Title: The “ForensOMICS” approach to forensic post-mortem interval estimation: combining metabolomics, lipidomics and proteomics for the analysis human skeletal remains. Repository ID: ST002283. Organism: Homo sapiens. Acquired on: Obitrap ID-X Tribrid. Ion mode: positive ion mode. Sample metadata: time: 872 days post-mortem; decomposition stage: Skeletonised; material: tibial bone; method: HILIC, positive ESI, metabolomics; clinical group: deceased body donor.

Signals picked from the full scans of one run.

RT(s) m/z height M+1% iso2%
255 687.9334 1.5e5 - -
255 753.4704 1.5e5 - -
255 756.5332 1.4e5 - -
255 876.6603 1.3e5 - -
255 819.5092 1.1e5 - -
255 437.2356 1.1e5 - -
255 521.3350 1.0e5 - -
255 901.6243 1.0e5 - -
255 669.3236 8.8e4 30 -
255 844.5849 8.7e4 - -
255 729.5911 7.8e4 - -
255 598.0851 7.8e4 - -
255 719.5328 7.4e4 - -
255 393.2099 7.2e4 - -
255 489.2429 7.1e4 - -
255 312.1549 7.0e4 - -
255 464.2990 6.9e4 - -
255 268.1538 6.6e4 - -
255 156.0765 6.2e4 - -
255 351.1638 6.1e4 - -
255 892.5403 6.1e4 - -
255 672.4094 5.8e4 - -
255 945.6508 5.5e4 - -
256 201.1343 2.4e5 12 -
257 124.0867 7.3e4 - -
257 184.1328 5.8e4 - -
258 126.0547 6.2e5 - -
258 201.1958 1.2e5 - -
258 357.1767 7.7e4 - -
258 537.5344 7.4e4 - -
259 258.2059 6.8e4 - -
259 194.1173 6.2e5 - -
259 174.1486 1.1e5 - -
259 171.0696 6.3e4 - -
261 208.1329 2.1e5 - -
261 128.1068 1.5e5 - -
261 494.3185 6.8e4 - -
261 252.0951 6.0e4 - -
263 253.1403 6.5e4 - -
264 252.1087 5.7e4 - -
265 126.0547 6.2e5 - -
265 330.2634 3.4e5 18 -
265 217.0692 3.0e5 7 -
266 296.0431 3.3e5 11 48
266 238.0430 2.5e5 - -
266 371.1926 1.1e5 - -
266 237.0351 1.1e5 - -
266 240.0410 1.0e5 - -
266 307.1371 5.6e4 - -
267 418.0586 2.4e5 16 63
267 482.0201 6.4e4 - -
267 256.1903 1.1e5 - -
268 200.1026 9.7e4 - -
268 183.0760 8.6e4 - -
269 222.0845 3.1e5 - -
270 293.1215 2.6e5 14 -
270 173.4595 2.5e5 - -
270 835.5845 2.3e5 - -
270 548.3924 2.3e5 - -
270 668.4811 2.2e5 - -
270 534.0516 1.9e5 - -
270 816.6394 1.8e5 - -
270 788.6079 1.7e5 - -
270 753.4702 1.6e5 36 -
270 254.1130 1.5e5 - -
270 643.9068 1.3e5 - -
270 552.4827 9.9e4 - -
270 700.5560 9.7e4 - -
270 581.7018 9.5e4 - -
270 597.7503 9.2e4 139 -
270 469.3605 9.1e4 - -
270 722.5087 9.1e4 - -
270 524.3734 9.0e4 91 -
270 349.1829 9.0e4 - -
270 749.0371 8.9e4 - -
270 797.4965 8.9e4 83 -
270 744.5819 8.9e4 - -
270 583.0748 8.7e4 - -
270 965.7170 8.7e4 - -
270 616.9587 8.6e4 - -
270 865.5949 8.3e4 - -
270 611.0524 8.2e4 103 -
270 636.4454 7.9e4 - -
270 158.1172 7.6e4 - -
270 200.1278 7.4e4 - -
270 197.0917 7.3e4 - -
270 567.6949 7.3e4 - -
270 305.1566 7.0e4 - -
270 329.1925 6.7e4 - -
270 424.3632 6.6e4 - -
270 327.3809 5.7e4 - -
270 170.0808 5.4e4 - -
271 316.1973 5.5e4 - -
271 271.1396 1.2e5 - -
272 174.1485 4.0e5 - -
272 255.1811 1.1e5 - -
272 146.0921 5.6e4 - -
272 143.0812 5.5e4 - -
273 182.0896 7.1e4 - -
275 601.9403 5.0e5 - -
275 792.0600 4.9e5 25 -
275 579.9272 4.7e5 - -
275 712.0056 4.0e5 - -
275 770.5484 3.2e5 - -
275 326.3776 2.9e5 - -
275 608.3843 2.8e5 - -
275 643.4049 2.6e5 28 -
275 687.4310 2.6e5 68 -
275 621.3920 2.3e5 - -
275 857.5975 2.3e5 59 -
275 523.0002 2.2e5 - -
275 621.7692 2.2e5 - -
275 552.3509 2.0e5 83 -
275 775.4833 1.9e5 50 -
275 709.4442 1.9e5 - -
275 728.5870 1.9e5 - -
275 721.5056 1.7e5 - -
275 607.4285 1.7e5 66 -
275 731.9589 1.6e5 - -
275 756.5329 1.6e5 - -
275 820.0109 1.6e5 - -
275 778.5457 1.6e5 - -
275 602.4417 1.6e5 - -
275 734.5204 1.6e5 - -
275 203.1386 1.5e5 - -
275 526.4304 1.5e5 - -
275 567.0261 1.5e5 - -
275 836.5871 1.5e5 - -
275 433.2834 1.4e5 - -
275 578.4131 1.4e5 - -
275 880.1123 1.4e5 91 -
275 797.4962 1.4e5 38 -
275 438.3787 1.4e5 15 -
275 389.2579 1.3e5 - -
275 599.8810 1.3e5 - -
275 638.9720 1.1e5 - -
275 173.4585 1.1e5 - -
275 521.3344 1.1e5 - -
275 817.6432 1.1e5 - -
275 843.5815 1.1e5 43 -
275 554.0585 1.1e5 - -
275 371.2275 1.1e5 - -
275 496.4203 1.1e5 - -
275 636.7790 1.1e5 - -
275 690.9940 1.0e5 - -
275 841.5216 1.0e5 - -
275 668.9827 1.0e5 - -
275 181.1444 1.0e5 - -
275 445.2879 1.0e5 - -
275 666.4214 1.0e5 - -
275 345.2308 9.0e4 - -
275 482.3604 8.9e4 - -
275 789.6107 8.9e4 - -
275 582.3703 8.8e4 - -
275 480.4254 8.6e4 - -
275 524.4512 8.6e4 - -
275 640.4033 8.5e4 - -
275 468.3889 8.4e4 - -
275 349.1830 8.0e4 - -
275 556.4410 7.8e4 - -
275 249.1229 7.7e4 - -
275 685.5645 7.6e4 - -
275 329.1813 7.4e4 - -
275 946.1524 7.3e4 - -
275 612.7604 7.3e4 - -
275 540.4460 7.2e4 - -
275 508.9941 7.1e4 - -
275 598.0847 6.7e4 - -
275 651.4561 6.6e4 - -
275 377.3261 6.3e4 - -
275 597.0456 6.2e4 - -
275 597.5123 5.9e4 - -
275 227.1750 5.7e4 - -
275 902.6265 5.5e4 - -
275 204.1591 5.4e4 - -
275 216.1590 2.6e5 19 -
276 508.3248 2.0e5 91 -
276 533.8415 6.6e4 - -
277 195.1601 1.2e5 - -
277 844.0840 7.1e4 - -
277 351.1637 5.3e4 - -
277 814.0733 3.5e5 - -
277 599.3788 1.9e5 - -
277 491.8753 1.5e5 - -
277 727.0239 1.5e5 - -
277 195.1124 1.1e5 - -
277 797.9981 1.0e5 - -
277 596.3766 9.8e4 83 -
277 877.6627 9.8e4 - -
277 489.3140 9.2e4 - -
277 612.5035 9.0e4 - -
277 710.4473 8.6e4 - -
277 688.4338 7.9e4 - -
277 779.0477 7.7e4 - -
277 401.2621 7.6e4 - -
277 640.7377 7.0e4 - -
277 626.0621 7.0e4 - -
277 655.4129 6.5e4 - -
277 494.3186 6.5e4 - -
277 281.1215 6.5e4 - -
277 511.8283 6.4e4 - -
277 397.2080 6.1e4 - -
277 627.1009 6.1e4 - -
277 885.5474 6.0e4 72 -
277 757.0344 5.8e4 - -
277 420.4049 5.8e4 - -
277 637.1130 5.6e4 - -
277 820.5124 5.5e4 - -
277 219.0348 5.5e4 - -
277 467.8026 5.5e4 - -
277 209.1281 5.5e4 - -
277 822.5723 5.4e4 - -
278 422.2012 7.2e4 - -
278 386.2538 7.3e4 - -
278 266.1108 6.5e4 - -
279 330.2634 3.1e5 - -
279 360.2379 1.3e5 - -
279 138.0659 1.0e5 - -
281 127.0975 1.9e5 - -
281 260.1852 1.0e5 - -
281 331.2668 6.2e4 - -
282 238.0794 1.7e5 - -
282 553.0200 5.9e4 - -
283 243.1699 2.6e5 17 -
283 365.1434 8.1e4 - -
283 815.0761 5.9e4 - -
284 187.1802 2.5e5 13 -
285 203.0345 7.0e4 - -
285 363.1652 5.7e4 - -
286 181.0525 2.0e5 - -
286 114.1275 5.6e4 - -
286 174.1485 4.3e5 11 -
286 293.1215 4.0e5 11 -
287 254.1130 2.2e5 12 -
287 211.1073 1.3e5 - -
287 271.1396 8.2e4 - -
288 492.2448 2.4e5 31 -
288 194.1285 6.6e4 - -
288 130.0972 6.0e4 - -
289 173.4581 1.5e5 - -
289 183.0760 7.4e4 - -
289 569.0682 6.3e4 - -
289 500.2711 5.9e4 - -
291 136.0615 3.2e5 - -
291 351.1637 1.6e5 13 -
291 173.4580 8.5e4 - -
291 468.2448 8.3e4 - -
291 196.1329 7.6e4 - -
291 173.4618 5.7e4 - -
292 329.1814 5.5e5 14 -
292 188.0702 2.4e5 15 -
293 145.1332 2.8e5 - -
293 194.1172 2.0e5 - -
293 442.2294 1.1e5 27 -
293 312.1549 8.6e4 - -
293 311.1707 6.2e4 - -
295 158.1537 3.1e5 - -
295 267.1059 1.7e5 - -
295 252.0951 1.4e5 - -
295 183.1124 1.1e5 - -
295 212.1026 9.9e4 - -
295 330.1654 8.1e4 - -
295 228.1018 7.9e4 - -
295 844.5851 5.4e4 - -
297 218.1383 1.4e5 - -
297 279.1698 1.1e5 - -
297 228.0973 7.7e4 - -
297 174.1234 4.1e5 9 -
298 184.0635 5.4e5 - -
298 206.0454 1.0e5 - -
300 505.3894 5.1e5 47 -
300 665.4184 2.5e5 - -
300 577.7430 2.3e5 - -
300 753.4702 1.9e5 64 -
300 304.2994 1.8e5 - -
300 533.7171 1.7e5 - -
300 567.0264 1.6e5 117 -
300 622.1038 1.4e5 - -
300 607.4287 1.4e5 - -
300 549.0617 1.3e5 - -
300 731.9590 1.3e5 59 -
300 581.7018 1.2e5 - -
300 524.3735 1.1e5 - -
300 572.9323 9.7e4 - -
300 511.3271 9.7e4 - -
300 582.3704 9.6e4 - -
300 611.0526 8.4e4 102 -
300 380.3371 8.2e4 - -
300 880.6143 8.0e4 - -
300 129.1020 7.7e4 - -
300 800.5596 7.5e4 - -
300 651.4554 7.3e4 - -
300 230.1746 7.2e4 - -
300 423.2750 6.8e4 - -
300 863.5352 6.2e4 - -
300 554.3921 6.0e4 - -
300 451.1798 5.8e4 - -
300 583.7436 5.7e4 - -
301 594.4444 2.4e5 40 -
301 721.5059 1.8e5 - -
301 170.1172 1.5e5 - -
301 493.9843 1.1e5 - -
301 843.5819 9.2e4 - -
301 797.4968 8.8e4 52 -
301 202.1434 8.4e4 - -
301 902.1253 8.0e4 - -
301 245.1856 7.3e4 - -
301 877.6638 5.9e4 - -
301 270.1443 7.2e4 - -
303 137.0453 1.7e5 - -
303 360.2379 1.3e5 24 -
303 146.1172 5.7e4 - -
304 173.4594 1.7e5 - -
304 427.2298 6.0e4 - -
305 179.1175 2.4e5 14 -
305 478.1905 2.0e5 22 -
305 456.2087 1.4e5 21 -
305 949.7211 1.2e5 - -
305 305.1565 8.0e4 - -
305 866.0969 7.9e4 - -
305 524.4514 7.8e4 - -
305 475.2183 7.2e4 - -
305 844.0836 6.7e4 - -
306 240.0273 8.2e4 - -
306 514.2264 1.8e5 22 -
308 126.0547 4.5e5 - -
309 159.0275 2.6e5 - -
309 180.1015 6.6e4 - -
309 185.1281 6.4e4 - -
309 143.1176 6.1e4 - -
313 151.1438 7.7e4 - -
314 293.1216 1.3e5 - -
314 136.0478 5.4e4 - -
314 173.4583 1.6e5 - -
314 271.1396 1.2e5 - -
314 204.1591 1.1e5 - -
314 665.7955 5.4e4 - -
316 410.7877 6.6e4 - -
319 161.1281 2.7e5 9 -
319 214.1182 1.6e5 - -
320 173.1281 4.7e5 7 -
320 229.1543 5.8e4 - -
321 180.1015 2.0e5 - -
321 483.1869 1.1e5 37 -
321 200.1026 7.9e4 - -
321 188.1278 7.4e4 - -
323 121.0681 7.6e4 - -
324 247.1436 2.0e5 12 -
324 182.1284 1.0e5 - -
324 138.0910 4.6e5 9 -
325 118.0648 1.0e5 - -
325 538.3443 8.9e4 - -
325 349.1831 8.5e4 - -
325 864.0369 7.2e4 - -
325 735.0214 6.8e4 - -
326 105.1100 2.2e5 - -
326 103.0540 7.6e4 - -
326 923.6375 7.1e4 - -
328 500.2713 8.3e4 22 -
328 268.1035 4.2e5 15 -
328 360.2379 1.0e5 - -
329 479.3089 1.1e5 - -
329 616.9590 1.1e5 - -
329 837.0893 6.3e4 - -
330 364.1590 1.9e5 13 -
330 173.4583 1.7e5 - -
330 342.1770 1.1e5 - -
330 218.1747 1.1e5 - -
330 426.2348 8.9e4 - -
330 338.1430 7.7e4 - -
330 325.1502 7.7e4 - -
331 305.1567 7.9e4 - -
331 448.2166 7.3e4 - -
331 646.9698 6.1e4 - -
331 329.2430 1.4e5 - -
332 146.0809 8.4e4 - -
334 308.1213 5.9e4 - -
335 410.7878 6.2e4 - -
336 453.7848 1.0e5 - -
336 598.0847 8.6e4 - -
336 612.7598 7.9e4 - -
336 227.0766 6.0e4 - -
336 539.7174 5.9e4 - -
337 194.1172 2.1e5 - -
337 173.4613 7.6e4 - -
338 184.1077 9.4e4 - -
338 318.1807 8.4e4 - -
342 152.0703 1.0e5 - -
342 667.9797 6.3e5 - -
342 549.9169 5.7e5 35 -
342 704.5097 5.1e5 - -
342 726.5229 4.5e5 6 -
342 770.5488 3.9e5 - -
342 156.0765 3.7e5 6 -
342 836.0867 3.2e5 55 -
342 326.3776 3.2e5 25 -
342 731.4576 2.7e5 - -
342 304.2994 2.6e5 - -
342 800.0578 2.5e5 - -
342 860.6652 2.5e5 - -
